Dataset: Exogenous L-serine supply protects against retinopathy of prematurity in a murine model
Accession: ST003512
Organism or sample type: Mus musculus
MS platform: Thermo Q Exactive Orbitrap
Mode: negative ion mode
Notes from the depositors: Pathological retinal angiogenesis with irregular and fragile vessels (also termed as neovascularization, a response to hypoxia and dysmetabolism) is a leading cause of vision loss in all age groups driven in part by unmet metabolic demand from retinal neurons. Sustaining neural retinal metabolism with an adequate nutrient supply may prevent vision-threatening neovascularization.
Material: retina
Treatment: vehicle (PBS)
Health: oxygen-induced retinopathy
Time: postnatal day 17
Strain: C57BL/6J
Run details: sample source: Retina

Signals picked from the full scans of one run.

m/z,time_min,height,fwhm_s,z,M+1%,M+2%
73.028,11.83,1.1e5,11,-,-,-
399.118,11.95,2.4e5,8,1,13,4
185.055,11.95,1.6e5,9,1,8,-
274.103,11.98,1.4e6,9,1,10,1
229.010,11.98,3.5e5,12,1,5,2
203.066,11.98,2.7e5,12,1,8,3
114.935,11.98,2.5e5,108,-,-,-
88.039,12.07,1.4e7,12,1,3,-
130.061,12.07,5.2e6,11,1,3,-
112.050,12.09,2.7e5,11,1,4,-
145.060,12.14,2.4e7,10,1,5,-
127.050,12.14,2.2e6,9,1,4,-
128.034,12.14,1.1e6,10,1,4,4
322.043,12.14,7.4e5,10,1,7,2
259.021,12.14,3.0e5,12,1,7,-
146.057,12.14,1.3e5,9,-,-,-
131.045,12.16,1.0e6,9,1,3,-
113.034,12.16,1.4e5,9,-,-,-
229.082,12.18,4.3e5,8,1,8,-
145.029,12.18,1.4e5,10,1,8,-
135.028,12.24,3.0e5,5,-,-,-
243.037,12.24,1.4e5,5,-,-,-
196.865,12.24,1.2e5,47,-,-,-
314.017,12.26,5.5e5,16,1,7,4
296.007,12.29,7.4e5,21,1,7,4
402.994,12.29,3.3e5,9,1,9,3
560.139,12.29,1.5e5,9,1,19,-
166.028,12.31,6.0e5,10,1,2,3
108.011,12.31,1.8e5,11,-,-,-
333.058,12.33,1.3e5,11,1,12,-
138.969,12.36,1.5e5,10,-,-,-
96.968,12.38,1.4e7,19,1,0,1
78.958,12.38,9.5e6,19,-,-,-
194.945,12.38,3.3e6,12,1,0,1
176.934,12.38,2.8e6,13,-,-,-
292.922,12.38,3.7e5,13,-,-,-
289.032,12.38,2.3e5,9,1,8,-
158.924,12.38,2.3e5,13,-,-,-
512.821,12.38,1.2e5,12,1,5,-
334.878,12.40,2.3e5,16,1,5,3
414.844,12.40,2.2e5,12,1,4,5
96.951,12.42,1.3e5,10,-,-,-
154.061,12.46,4.9e5,29,1,6,-
168.989,12.46,1.6e5,9,-,-,-
96.985,12.46,1.1e5,20,-,-,-
163.072,12.48,1.5e5,31,-,-,-
303.082,12.54,7.7e6,10,1,11,1
285.072,12.54,3.5e6,10,1,10,1
401.050,12.54,1.2e6,10,1,9,4
151.037,12.54,3.5e5,9,2,12,-
128.034,12.54,2.6e5,10,1,4,60
96.008,12.54,1.1e5,10,-,-,-
473.080,12.54,1.1e5,9,1,17,-
401.058,12.56,1.8e6,10,1,10,2
354.071,12.56,1.9e5,9,1,9,-
482.101,12.56,1.5e5,13,1,13,9
171.005,12.59,1.0e6,10,1,2,-
318.094,12.59,3.9e5,9,1,9,-
256.094,12.59,2.9e5,9,1,7,-
197.021,12.59,2.4e5,9,1,4,-
107.035,12.59,2.0e5,9,1,14,-
289.067,12.66,4.4e5,7,1,10,-
180.520,12.66,2.3e5,10,-,-,-
362.049,12.68,6.2e6,11,1,10,1
271.056,12.68,2.4e5,7,1,8,-
196.893,12.68,1.2e5,30,-,-,-
104.034,12.70,6.7e5,11,1,2,-
236.901,12.70,5.2e5,11,-,-,-
165.039,12.70,3.8e5,16,1,5,-
460.026,12.70,2.0e5,10,1,8,-
209.029,12.70,1.9e5,16,1,9,-
298.023,12.70,1.9e5,15,-,-,-
297.152,12.70,1.4e5,12,1,16,5
174.945,12.72,1.0e6,9,-,-,-
254.912,12.72,8.7e5,11,-,-,-
311.167,12.72,3.2e5,12,1,17,4
325.183,12.72,2.8e5,12,1,19,4
339.199,12.72,1.9e5,12,1,19,-
314.879,12.72,1.9e5,11,-,-,-
74.023,12.75,2.6e6,11,1,1,-
234.912,12.75,2.3e5,9,-,-,-
252.923,12.75,1.5e5,9,-,-,-
191.018,12.75,1.4e5,16,1,7,-
115.002,12.75,1.3e5,15,-,-,-
147.028,12.75,1.1e5,12,-,-,-
146.044,12.77,2.7e5,8,1,5,10
259.021,12.79,8.3e5,8,1,5,1
184.984,12.79,4.0e5,8,1,3,-
144.076,12.79,1.7e5,9,1,5,-
102.055,12.79,1.6e5,8,-,-,-
356.998,12.79,1.2e5,7,-,-,-
106.040,12.81,6.2e5,6,1,4,-
401.049,12.83,6.1e5,5,1,11,4
356.988,12.83,2.9e5,5,1,6,-
194.935,12.83,2.9e5,7,-,-,-
373.054,12.83,1.4e5,7,1,11,-
275.087,12.86,1.2e6,10,1,9,1
174.936,12.86,8.6e5,15,-,-,-
445.052,12.86,6.3e5,8,1,10,2
254.902,12.86,1.2e5,8,-,-,-
